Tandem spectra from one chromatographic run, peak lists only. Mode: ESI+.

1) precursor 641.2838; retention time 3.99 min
> 173.0977 <136>
> 181.1298 <109>
> 189.0854 <160>
> 209.1197 <125>
> 227.1293 <146>
> 263.0764 <120>
> 329.0844 <155>
> 347.1583 <130>
> 381.1378 <120>
> 453.1841 <109>
> 453.2440 <253>
> 454.1790 <160>
> 471.1919 <224>
> 543.7611 <117>
> 605.3819 <109>
> 623.3426 <115>
> 623.3851 <157>
> 624.2958 <149>
> 624.3655 <133>
> 638.3875 <205>
> 639.3269 <264>
> 641.2813 <999>

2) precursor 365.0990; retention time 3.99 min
> 111.0728 <27>
> 119.0829 <27>
> 134.0983 <33>
> 163.0749 <29>
> 180.9786 <63>
> 191.0886 <51>
> 211.0910 <60>
> 228.0273 <26>
> 233.0956 <29>
> 237.0479 <38>
> 242.1470 <43>
> 255.0558 <26>
> 263.0731 <34>
> 267.1223 <29>
> 295.0911 <29>
> 296.6901 <26>
> 347.2536 <40>
> 349.2430 <39>
> 351.1710 <26>
> 363.2217 <71>
> 363.2460 <65>
> 365.0994 <999>

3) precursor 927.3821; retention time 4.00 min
> 305.1862 <10>
> 306.1937 <12>
> 365.2067 <16>
> 425.2298 <18>
> 447.2106 <11>
> 480.1891 <11>
> 561.3455 <12>
> 567.2456 <11>
> 583.3539 <14>
> 627.2795 <21>
> 644.7503 <10>
> 687.3013 <18>
> 747.3276 <15>
> 807.3361 <42>
> 808.3430 <18>
> 809.3358 <10>
> 867.3586 <116>
> 868.3616 <67>
> 869.3654 <11>
> 916.7169 <10>
> 925.5279 <17>
> 927.3826 <999>

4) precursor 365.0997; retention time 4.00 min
> 99.0795 <66>
> 147.1012 <61>
> 165.0887 <61>
> 179.1031 <59>
> 180.9890 <391>
> 195.0972 <84>
> 199.0038 <84>
> 207.1527 <82>
> 237.0498 <70>
> 248.0740 <59>
> 249.1485 <66>
> 255.0654 <130>
> 311.1294 <64>
> 329.2298 <70>
> 342.2418 <61>
> 345.2144 <71>
> 345.2360 <84>
> 346.2426 <75>
> 363.1778 <161>
> 363.2144 <153>
> 363.2620 <103>
> 365.1022 <999>

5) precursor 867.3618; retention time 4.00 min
> 183.1263 <24>
> 189.1195 <27>
> 191.0608 <24>
> 251.1576 <30>
> 269.0399 <35>
> 306.1959 <38>
> 365.2080 <29>
> 408.1188 <26>
> 413.2231 <25>
> 425.2318 <33>
> 499.2545 <24>
> 501.1903 <25>
> 551.2203 <30>
> 622.2313 <24>
> 628.2814 <25>
> 747.3200 <84>
> 778.6650 <26>
> 807.3400 <192>
> 808.3408 <82>
> 863.4949 <24>
> 865.4501 <31>
> 867.3600 <999>

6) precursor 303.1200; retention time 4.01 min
> 101.0550 <46>
> 105.0299 <94>
> 111.0849 <65>
> 135.1119 <71>
> 141.9608 <84>
> 152.0794 <46>
> 188.9892 <50>
> 191.0844 <57>
> 207.0294 <73>
> 207.1620 <69>
> 212.9792 <57>
> 213.9224 <48>
> 217.0652 <48>
> 247.0327 <50>
> 248.1086 <48>
> 256.2591 <57>
> 264.0571 <67>
> 266.1005 <50>
> 272.1494 <69>
> 280.1577 <50>
> 281.1588 <59>
> 303.1205 <999>

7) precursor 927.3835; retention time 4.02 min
> 305.1881 <12>
> 365.2077 <15>
> 366.2180 <7>
> 425.2323 <8>
> 437.1908 <10>
> 438.1907 <7>
> 509.2898 <6>
> 567.2499 <9>
> 611.2345 <7>
> 615.3421 <7>
> 616.3095 <7>
> 627.2733 <11>
> 747.3141 <14>
> 807.3408 <41>
> 808.3431 <19>
> 867.3594 <147>
> 868.3668 <45>
> 869.3623 <15>
> 923.5010 <7>
> 925.3969 <8>
> 925.5101 <8>
> 927.3833 <999>

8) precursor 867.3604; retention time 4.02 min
> 306.1953 <30>
> 381.1757 <25>
> 424.1906 <24>
> 437.1930 <65>
> 437.2440 <23>
> 438.1911 <23>
> 451.2664 <28>
> 452.1862 <23>
> 453.1707 <46>
> 495.2472 <27>
> 507.2097 <23>
> 541.3198 <23>
> 549.2616 <24>
> 687.3088 <30>
> 747.3148 <35>
> 749.3134 <33>
> 764.1559 <24>
> 807.3314 <141>
> 808.3384 <79>
> 809.3516 <27>
> 865.4994 <25>
> 867.3595 <999>

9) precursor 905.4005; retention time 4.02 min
> 95.0448 <190>
> 131.0818 <207>
> 141.0915 <160>
> 287.1784 <177>
> 305.1861 <304>
> 365.2134 <999>
> 366.2108 <184>
> 425.2335 <668>
> 426.2431 <174>
> 437.1970 <374>
> 485.2560 <548>
> 545.2764 <384>
> 546.2772 <187>
> 567.3640 <167>
> 593.3061 <194>
> 605.2974 <247>
> 619.8069 <174>
> 665.3236 <197>
> 725.3636 <261>
> 785.3552 <598>
> 786.3579 <170>
> 845.3980 <264>

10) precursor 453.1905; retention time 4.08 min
> 99.0772 <98>
> 105.0289 <85>
> 123.1115 <59>
> 125.0946 <139>
> 149.0613 <131>
> 153.1219 <104>
> 175.0736 <57>
> 181.1067 <92>
> 192.0816 <76>
> 213.1194 <65>
> 258.0982 <76>
> 267.1200 <72>
> 267.1648 <78>
> 273.0449 <67>
> 298.1588 <74>
> 307.1505 <70>
> 317.0772 <61>
> 335.2166 <100>
> 369.2025 <91>
> 371.1973 <65>
> 451.2651 <316>
> 453.1886 <999>

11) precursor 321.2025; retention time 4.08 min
> 135.0815 <85>
> 145.0826 <160>
> 147.0771 <129>
> 151.0730 <88>
> 172.1204 <124>
> 173.0954 <118>
> 176.0825 <116>
> 177.0793 <118>
> 189.0611 <93>
> 189.0921 <88>
> 227.0527 <82>
> 243.0900 <106>
> 257.2775 <82>
> 274.1325 <82>
> 277.1416 <106>
> 278.1011 <82>
> 295.0916 <85>
> 295.1690 <80>
> 303.0403 <82>
> 314.1687 <90>
> 319.1869 <216>
> 321.2029 <999>

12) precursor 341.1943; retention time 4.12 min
> 84.0394 <64>
> 127.1174 <64>
> 133.0945 <61>
> 140.0813 <73>
> 143.0673 <61>
> 158.9736 <64>
> 163.0748 <196>
> 211.1282 <66>
> 215.1306 <92>
> 227.1202 <78>
> 229.0891 <66>
> 266.0663 <76>
> 266.1596 <66>
> 274.1720 <76>
> 299.1387 <85>
> 303.0408 <71>
> 316.1307 <78>
> 316.8445 <64>
> 325.2012 <85>
> 333.0782 <66>
> 339.2482 <380>
> 341.1930 <999>

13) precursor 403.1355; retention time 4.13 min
> 111.9659 <146>
> 113.9612 <487>
> 131.9716 <357>
> 143.1058 <157>
> 163.0714 <160>
> 193.9214 <368>
> 211.9320 <856>
> 227.9464 <187>
> 229.9383 <999>
> 241.1297 <200>
> 257.1195 <160>
> 259.1330 <517>
> 277.1450 <485>
> 295.1577 <152>
> 300.1644 <644>
> 357.1067 <192>
> 375.1106 <531>
> 380.1146 <515>
> 381.1223 <317>
> 382.1317 <152>
> 398.1295 <801>
> 401.2324 <344>

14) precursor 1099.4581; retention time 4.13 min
> 227.1451 <18>
> 279.1749 <18>
> 417.2387 <18>
> 417.2731 <20>
> 418.2280 <18>
> 431.1314 <25>
> 537.2852 <36>
> 538.2902 <20>
> 599.2997 <19>
> 610.1837 <22>
> 859.3830 <20>
> 878.6769 <26>
> 920.4103 <26>
> 979.4081 <21>
> 980.4180 <29>
> 981.4114 <19>
> 1039.4303 <104>
> 1040.4392 <70>
> 1040.5040 <26>
> 1042.4462 <21>
> 1052.3853 <19>
> 1099.4592 <999>

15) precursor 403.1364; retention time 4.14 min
> 113.9608 <586>
> 131.9717 <261>
> 193.9201 <237>
> 211.9300 <999>
> 213.9276 <79>
> 229.9402 <566>
> 231.9379 <86>
> 241.1260 <163>
> 257.1223 <125>
> 259.1345 <376>
> 260.1419 <92>
> 277.1445 <455>
> 300.1630 <551>
> 301.1599 <98>
> 357.1010 <156>
> 358.1031 <74>
> 362.1151 <101>
> 375.1108 <305>
> 377.1070 <82>
> 380.1192 <392>
> 398.1301 <442>
> 399.1375 <133>

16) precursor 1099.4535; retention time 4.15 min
> 247.1446 <7>
> 442.3056 <7>
> 635.2047 <13>
> 679.3083 <7>
> 717.4700 <7>
> 740.3318 <8>
> 799.3386 <17>
> 831.4075 <12>
> 844.9244 <9>
> 915.2079 <9>
> 920.3989 <8>
> 942.4239 <7>
> 979.3992 <11>
> 979.4307 <14>
> 980.3970 <16>
> 1039.4291 <74>
> 1040.4473 <28>
> 1041.4358 <11>
> 1042.4509 <12>
> 1095.4966 <8>
> 1097.5126 <8>
> 1099.4563 <999>

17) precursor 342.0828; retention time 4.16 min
> 105.0295 <768>
> 106.0330 <48>
> 149.0573 <999>
> 150.0608 <83>
> 212.9832 <47>
> 238.9993 <124>
> 265.0150 <169>
> 281.0298 <47>
> 283.0262 <815>
> 284.0288 <129>
> 285.0277 <43>
> 342.0822 <189>

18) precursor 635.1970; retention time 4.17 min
> 149.0574 <669>
> 150.0589 <139>
> 239.0020 <74>
> 263.2370 <37>
> 265.0139 <152>
> 281.2492 <52>
> 283.0258 <394>
> 284.0293 <99>
> 299.2594 <36>
> 315.1229 <48>
> 318.3029 <75>
> 321.1224 <53>
> 325.0161 <40>
> 343.0261 <116>
> 369.0423 <234>
> 387.0509 <211>
> 388.0583 <46>
> 467.0112 <42>
> 555.2397 <200>
> 556.2423 <88>
> 633.2030 <81>
> 635.1964 <999>

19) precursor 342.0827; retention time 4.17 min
> 105.0296 <785>
> 106.0332 <55>
> 149.0575 <999>
> 150.0615 <87>
> 238.9992 <138>
> 265.0149 <154>
> 281.0305 <52>
> 283.0261 <819>
> 284.0289 <115>
> 285.0276 <48>
> 342.0824 <200>

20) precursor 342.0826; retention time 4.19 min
> 105.0295 <822>
> 106.0327 <50>
> 149.0573 <999>
> 150.0613 <84>
> 212.9831 <44>
> 238.9993 <126>
> 265.0155 <167>
> 281.0306 <54>
> 283.0264 <876>
> 284.0288 <129>
> 285.0287 <66>
> 342.0824 <204>

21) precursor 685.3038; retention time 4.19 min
> 335.1678 <55>
> 342.0542 <55>
> 353.1773 <111>
> 371.1880 <433>
> 372.1927 <87>
> 387.2049 <67>
> 389.1986 <999>
> 390.2019 <245>
> 391.1990 <98>
> 685.2991 <299>

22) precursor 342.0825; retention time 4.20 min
> 105.0292 <877>
> 106.0329 <62>
> 149.0572 <999>
> 150.0595 <74>
> 238.9998 <140>
> 265.0152 <164>
> 281.0289 <48>
> 283.0258 <800>
> 284.0288 <110>
> 285.0259 <55>
> 342.0831 <211>

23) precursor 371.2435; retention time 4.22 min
> 97.0976 <61>
> 107.0804 <29>
> 125.0934 <54>
> 127.1098 <111>
> 149.0575 <126>
> 155.1035 <22>
> 171.1003 <106>
> 181.1256 <27>
> 189.1115 <93>
> 191.1165 <37>
> 227.1264 <71>
> 239.1369 <24>
> 249.0757 <21>
> 277.1093 <25>
> 301.0977 <21>
> 311.0660 <24>
> 319.0894 <23>
> 319.1099 <22>
> 359.2032 <24>
> 369.1595 <21>
> 369.2624 <29>
> 371.2426 <999>

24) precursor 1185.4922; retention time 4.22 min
> 219.1147 <11>
> 443.2603 <10>
> 554.3620 <14>
> 606.2715 <8>
> 709.8175 <9>
> 723.3537 <9>
> 768.8732 <10>
> 885.3978 <21>
> 936.9026 <9>
> 945.4026 <23>
> 1005.4144 <18>
> 1006.4308 <15>
> 1065.4534 <27>
> 1066.3872 <10>
> 1066.4550 <17>
> 1125.4695 <52>
> 1126.4761 <42>
> 1127.4517 <12>
> 1127.5007 <15>
> 1128.5065 <9>
> 1181.5417 <10>
> 1185.4918 <999>

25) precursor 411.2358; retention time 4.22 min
> 97.1045 <37>
> 137.0977 <42>
> 141.1259 <37>
> 149.0581 <40>
> 162.0952 <35>
> 165.1258 <35>
> 183.1030 <38>
> 212.1049 <36>
> 220.9861 <39>
> 221.1151 <37>
> 236.1173 <35>
> 271.0620 <45>
> 280.1088 <45>
> 283.0056 <36>
> 327.1271 <36>
> 357.2099 <36>
> 387.1840 <114>
> 391.2572 <50>
> 394.2623 <49>
> 409.1626 <37>
> 409.2612 <40>
> 411.2387 <999>

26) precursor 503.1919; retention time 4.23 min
> 149.0573 <999>
> 150.0610 <145>
> 193.0861 <225>
> 293.1003 <61>
> 337.1283 <89>
> 501.3206 <44>

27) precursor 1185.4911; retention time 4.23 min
> 311.1955 <10>
> 504.2826 <8>
> 529.0635 <10>
> 601.2336 <8>
> 639.3171 <8>
> 706.3220 <9>
> 765.3513 <11>
> 825.3721 <11>
> 885.3892 <18>
> 945.4086 <23>
> 946.4031 <8>
> 1005.4352 <10>
> 1006.4413 <20>
> 1007.4294 <12>
> 1065.4543 <45>
> 1066.4585 <16>
> 1066.4845 <16>
> 1125.4690 <70>
> 1126.4557 <36>
> 1127.4679 <16>
> 1139.9994 <8>
> 1185.4921 <999>

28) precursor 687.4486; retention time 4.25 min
> 335.1661 <48>
> 353.1785 <73>
> 369.1746 <59>
> 371.1879 <406>
> 372.1919 <113>
> 387.1906 <63>
> 389.1979 <999>
> 390.2003 <195>
> 391.2019 <82>
> 685.3057 <47>
> 685.4391 <126>
> 687.4491 <585>

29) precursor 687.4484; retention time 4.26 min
> 133.0838 <59>
> 233.0769 <212>
> 234.0818 <51>
> 335.1663 <51>
> 353.1017 <222>
> 353.1765 <65>
> 354.1047 <247>
> 355.1131 <65>
> 369.1739 <51>
> 371.1875 <517>
> 372.1862 <67>
> 373.2295 <112>
> 387.0720 <77>
> 387.1958 <170>
> 389.1995 <999>
> 390.2013 <196>
> 391.2041 <105>
> 565.3049 <93>
> 684.4309 <59>
> 685.3224 <208>
> 685.4269 <199>
> 687.4474 <575>

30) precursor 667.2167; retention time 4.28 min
> 335.2180 <48>
> 337.1044 <999>
> 337.2301 <46>
> 338.1075 <233>
> 353.0966 <147>
> 665.4015 <45>

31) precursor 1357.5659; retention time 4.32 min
> 245.1393 <9>
> 247.1567 <9>
> 437.2573 <12>
> 563.2944 <10>
> 688.2495 <9>
> 888.1348 <10>
> 911.4297 <10>
> 937.4150 <9>
> 1047.4602 <9>
> 1117.4838 <10>
> 1177.5159 <22>
> 1237.5200 <47>
> 1238.5292 <15>
> 1239.4907 <9>
> 1287.7639 <11>
> 1297.5419 <65>
> 1298.5376 <58>
> 1299.5553 <14>
> 1299.6322 <11>
> 1347.9719 <12>
> 1354.6140 <21>
> 1357.5640 <999>

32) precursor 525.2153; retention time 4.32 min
> 125.0915 <42>
> 127.1094 <48>
> 143.1097 <59>
> 251.1298 <92>
> 252.1216 <55>
> 253.1275 <47>
> 261.1057 <42>
> 265.1811 <46>
> 287.0675 <40>
> 305.1065 <77>
> 318.2582 <44>
> 339.2152 <42>
> 471.3478 <43>
> 490.3556 <50>
> 491.3693 <47>
> 505.3236 <48>
> 507.4064 <40>
> 508.3784 <53>
> 523.2885 <70>
> 523.3223 <60>
> 523.3596 <43>
> 525.2109 <999>

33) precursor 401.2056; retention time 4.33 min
> 115.9567 <57>
> 133.9690 <78>
> 149.0602 <47>
> 207.0647 <25>
> 223.1655 <35>
> 241.1492 <26>
> 261.0422 <37>
> 270.1838 <39>
> 274.9702 <25>
> 287.2021 <28>
> 289.0752 <32>
> 315.9869 <29>
> 321.1902 <26>
> 327.1577 <36>
> 343.1211 <26>
> 345.1444 <80>
> 367.1238 <29>
> 376.9954 <53>
> 378.0116 <34>
> 381.1423 <33>
> 389.8291 <24>
> 401.2051 <999>

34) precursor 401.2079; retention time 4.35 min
> 115.9647 <64>
> 133.9680 <107>
> 149.0571 <108>
> 181.0849 <56>
> 189.0020 <49>
> 193.1196 <53>
> 215.1682 <56>
> 229.1461 <48>
> 243.0309 <49>
> 245.9369 <48>
> 259.1554 <55>
> 308.9948 <48>
> 309.1496 <51>
> 326.0011 <68>
> 345.1451 <71>
> 356.9978 <92>
> 366.9999 <134>
> 376.9970 <180>
> 386.2896 <57>
> 399.2276 <90>
> 399.3051 <118>
> 401.2056 <999>

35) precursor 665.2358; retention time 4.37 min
> 333.1991 <58>
> 337.1030 <682>
> 338.1110 <238>
> 339.1082 <54>
> 351.1199 <999>
> 352.1209 <280>
> 663.4203 <61>

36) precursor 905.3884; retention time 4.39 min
> 221.1282 <54>
> 231.2085 <49>
> 233.1316 <74>
> 249.1073 <67>
> 275.1951 <63>
> 345.1853 <58>
> 347.1732 <67>
> 359.1476 <55>
> 409.1647 <60>
> 453.1913 <49>
> 560.5005 <54>
> 593.2828 <70>
> 725.3438 <65>
> 751.7911 <67>
> 785.4262 <49>
> 845.3569 <189>
> 846.4003 <73>
> 847.3616 <64>
> 902.4841 <67>
> 903.3419 <58>
> 903.5313 <104>
> 905.3900 <999>

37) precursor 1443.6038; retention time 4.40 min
> 166.0710 <8>
> 196.1156 <7>
> 389.3009 <8>
> 461.2904 <9>
> 521.3124 <8>
> 965.6331 <9>
> 1147.4886 <7>
> 1148.3933 <9>
> 1189.2230 <9>
> 1203.4873 <8>
> 1323.4587 <10>
> 1323.5215 <16>
> 1324.5581 <21>
> 1383.5897 <45>
> 1384.4963 <18>
> 1384.6034 <30>
> 1385.6071 <17>
> 1438.9707 <8>
> 1440.5897 <10>
> 1441.7047 <9>
> 1442.0200 <13>
> 1443.5997 <999>

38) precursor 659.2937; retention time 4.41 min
> 337.1053 <82>
> 345.1813 <999>
> 346.1873 <125>
> 657.3859 <55>

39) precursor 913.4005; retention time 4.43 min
> 151.0353 <29>
> 289.1609 <36>
> 310.0264 <31>
> 313.1804 <34>
> 415.2154 <110>
> 416.2214 <33>
> 451.2338 <37>
> 461.1923 <34>
> 498.2448 <29>
> 515.2945 <41>
> 633.4338 <31>
> 671.2172 <33>
> 671.2560 <38>
> 733.9265 <34>
> 751.3015 <31>
> 787.9443 <31>
> 896.4317 <32>
> 910.5215 <63>
> 911.3677 <37>
> 911.4706 <36>
> 911.6549 <31>
> 913.4005 <999>

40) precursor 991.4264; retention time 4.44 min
> 377.1708 <38>
> 387.1914 <46>
> 388.1854 <36>
> 393.3230 <38>
> 593.5493 <39>
> 631.3000 <38>
> 647.3282 <36>
> 657.3176 <39>
> 663.4306 <50>
> 665.3679 <38>
> 675.3868 <41>
> 677.3085 <52>
> 683.4254 <62>
> 726.5742 <40>
> 751.3486 <82>
> 872.3734 <38>
> 931.4062 <105>
> 932.4091 <49>
> 988.5107 <48>
> 989.2728 <41>
> 989.5223 <49>
> 991.4248 <999>

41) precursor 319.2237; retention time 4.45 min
> 97.0568 <362>
> 105.0294 <478>
> 109.0970 <449>
> 123.1140 <420>
> 149.0561 <348>
> 150.0584 <348>
> 167.0202 <304>
> 167.1101 <304>
> 187.0492 <348>
> 189.1217 <304>
> 205.0897 <333>
> 205.1259 <362>
> 223.8602 <304>
> 227.0450 <622>
> 241.0603 <405>
> 249.1310 <348>
> 253.0092 <420>
> 280.1414 <377>
> 283.0240 <391>
> 317.1759 <521>
> 317.2116 <999>
> 317.2487 <449>

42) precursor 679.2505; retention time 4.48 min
> 337.1047 <999>
> 337.2001 <58>
> 338.1046 <162>
> 365.1369 <561>
> 366.1400 <151>
> 676.4065 <80>
> 676.9061 <49>
> 677.4065 <65>

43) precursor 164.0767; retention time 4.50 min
> 105.0296 <999>
> 164.0770 <330>

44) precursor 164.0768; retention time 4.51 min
> 81.0661 <52>
> 105.0296 <999>
> 106.0320 <113>
> 131.9704 <74>
> 143.0322 <76>
> 164.0756 <438>

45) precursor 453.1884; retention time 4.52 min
> 119.0797 <11>
> 125.0949 <22>
> 135.0797 <11>
> 137.0849 <11>
> 145.1154 <12>
> 163.0722 <16>
> 163.1322 <21>
> 207.1350 <12>
> 214.1399 <13>
> 255.1676 <19>
> 317.1999 <18>
> 327.2574 <12>
> 331.1526 <16>
> 400.1724 <11>
> 419.3197 <16>
> 433.2932 <17>
> 436.3140 <14>
> 450.7560 <14>
> 451.1842 <11>
> 451.2674 <32>
> 451.3109 <26>
> 453.1894 <999>

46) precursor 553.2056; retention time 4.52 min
> 89.0554 <13>
> 133.0816 <27>
> 139.1109 <9>
> 146.0894 <10>
> 149.0562 <39>
> 150.0565 <12>
> 166.0874 <11>
> 168.1049 <10>
> 193.0848 <28>
> 245.1352 <11>
> 293.2130 <11>
> 333.0966 <78>
> 407.1992 <13>
> 493.2435 <9>
> 495.2435 <10>
> 550.0663 <15>
> 550.3317 <20>
> 550.5578 <14>
> 551.3196 <118>
> 551.5670 <51>
> 551.6501 <29>
> 553.2048 <999>

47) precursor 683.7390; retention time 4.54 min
> 89.0552 <62>
> 133.0833 <83>
> 144.0754 <45>
> 165.0876 <46>
> 166.0926 <35>
> 177.1105 <59>
> 221.1395 <38>
> 254.1453 <48>
> 291.2273 <40>
> 335.1721 <39>
> 337.1036 <53>
> 338.1093 <47>
> 353.1761 <55>
> 365.1368 <71>
> 366.1377 <72>
> 495.2608 <36>
> 676.4076 <42>
> 680.4630 <135>
> 681.3995 <59>
> 681.7455 <200>
> 682.0792 <280>
> 683.7334 <999>

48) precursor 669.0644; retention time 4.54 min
> 89.0553 <54>
> 133.0842 <120>
> 144.0751 <34>
> 146.0909 <44>
> 166.0891 <42>
> 177.1133 <42>
> 188.1003 <48>
> 210.1140 <37>
> 221.1378 <34>
> 232.1275 <34>
> 247.2051 <52>
> 254.1432 <60>
> 353.1826 <52>
> 385.1634 <65>
> 495.2563 <66>
> 665.4244 <32>
> 666.0919 <31>
> 666.4173 <54>
> 666.7252 <76>
> 667.0673 <231>
> 667.4050 <173>
> 669.0591 <999>

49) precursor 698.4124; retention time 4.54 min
> 89.0550 <74>
> 133.0827 <95>
> 163.0730 <213>
> 166.0879 <102>
> 177.1100 <62>
> 188.1023 <62>
> 311.0564 <108>
> 335.1663 <428>
> 336.1682 <128>
> 353.1778 <555>
> 354.1840 <81>
> 355.1866 <49>
> 415.0880 <95>
> 677.3128 <377>
> 678.3182 <213>
> 679.3283 <72>
> 695.3260 <585>
> 696.0734 <63>
> 696.3270 <313>
> 696.4263 <125>
> 696.7581 <191>
> 698.4126 <999>

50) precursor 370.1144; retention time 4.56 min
> 105.0297 <568>
> 163.0737 <999>
> 164.0771 <95>
> 253.0163 <53>
> 311.0572 <78>
> 357.0417 <72>
> 370.1138 <87>

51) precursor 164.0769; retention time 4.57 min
> 105.0297 <999>
> 106.0333 <122>
> 164.0770 <312>

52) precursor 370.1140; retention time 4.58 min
> 105.0295 <547>
> 106.0330 <45>
> 163.0736 <999>
> 164.0773 <105>
> 253.0154 <43>
> 311.0570 <61>
> 357.0417 <54>
> 370.1144 <80>

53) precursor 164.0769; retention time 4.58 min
> 105.0297 <999>
> 106.0329 <129>
> 164.0768 <309>

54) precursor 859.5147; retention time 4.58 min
> 87.0382 <8>
> 89.0555 <29>
> 133.0836 <41>
> 166.0894 <8>
> 175.0938 <6>
> 177.1106 <28>
> 188.1023 <8>
> 199.1216 <6>
> 210.1181 <9>
> 221.1400 <11>
> 247.2031 <11>
> 291.2331 <13>
> 407.2029 <6>
> 826.5087 <9>
> 827.0137 <8>
> 827.5089 <7>
> 849.0283 <7>
> 855.5980 <6>
> 856.5038 <46>
> 857.0317 <111>
> 857.5344 <111>
> 859.5132 <999>

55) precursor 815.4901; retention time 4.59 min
> 89.0561 <29>
> 131.0680 <11>
> 133.0822 <46>
> 155.0988 <7>
> 166.0903 <11>
> 175.0921 <8>
> 177.1111 <35>
> 188.1034 <8>
> 199.1251 <7>
> 210.1170 <7>
> 221.1364 <14>
> 243.1504 <12>
> 247.2046 <18>
> 265.1650 <13>
> 291.2320 <21>
> 407.2031 <9>
> 782.4894 <11>
> 782.9834 <7>
> 812.4750 <38>
> 813.0049 <98>
> 813.5102 <99>
> 815.4872 <999>

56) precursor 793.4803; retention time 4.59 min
> 87.0389 <10>
> 89.0548 <37>
> 131.0680 <12>
> 133.0830 <71>
> 155.0965 <10>
> 166.0891 <9>
> 177.1108 <53>
> 188.1011 <13>
> 199.1244 <12>
> 210.1154 <8>
> 221.1372 <26>
> 243.1510 <19>
> 247.2045 <17>
> 265.1635 <16>
> 291.2325 <27>
> 292.2383 <8>
> 309.1909 <8>
> 335.2582 <10>
> 790.4623 <48>
> 790.9881 <109>
> 791.4932 <89>
> 793.4734 <999>

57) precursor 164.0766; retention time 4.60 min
> 105.0298 <999>
> 106.0326 <102>
> 164.0769 <316>

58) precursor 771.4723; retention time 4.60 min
> 85.0973 <12>
> 87.0404 <11>
> 89.0545 <44>
> 121.0610 <11>
> 124.0765 <12>
> 131.0672 <17>
> 133.0826 <86>
> 155.0975 <20>
> 165.0887 <16>
> 175.0956 <15>
> 177.1105 <73>
> 199.1252 <22>
> 221.1386 <37>
> 243.1511 <26>
> 247.2054 <32>
> 265.1637 <22>
> 291.2314 <35>
> 760.4698 <12>
> 768.4515 <56>
> 768.9788 <137>
> 769.4818 <103>
> 771.4611 <999>

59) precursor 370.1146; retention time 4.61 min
> 105.0292 <504>
> 163.0735 <999>
> 164.0770 <111>
> 311.0560 <51>
> 370.1127 <85>

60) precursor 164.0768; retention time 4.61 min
> 105.0297 <999>
> 106.0330 <108>
> 164.0769 <318>

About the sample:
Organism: Homo sapiens
Instrument: maXis
Clinical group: healthy
Material: skin
Project: DrugMetabolism
Tags: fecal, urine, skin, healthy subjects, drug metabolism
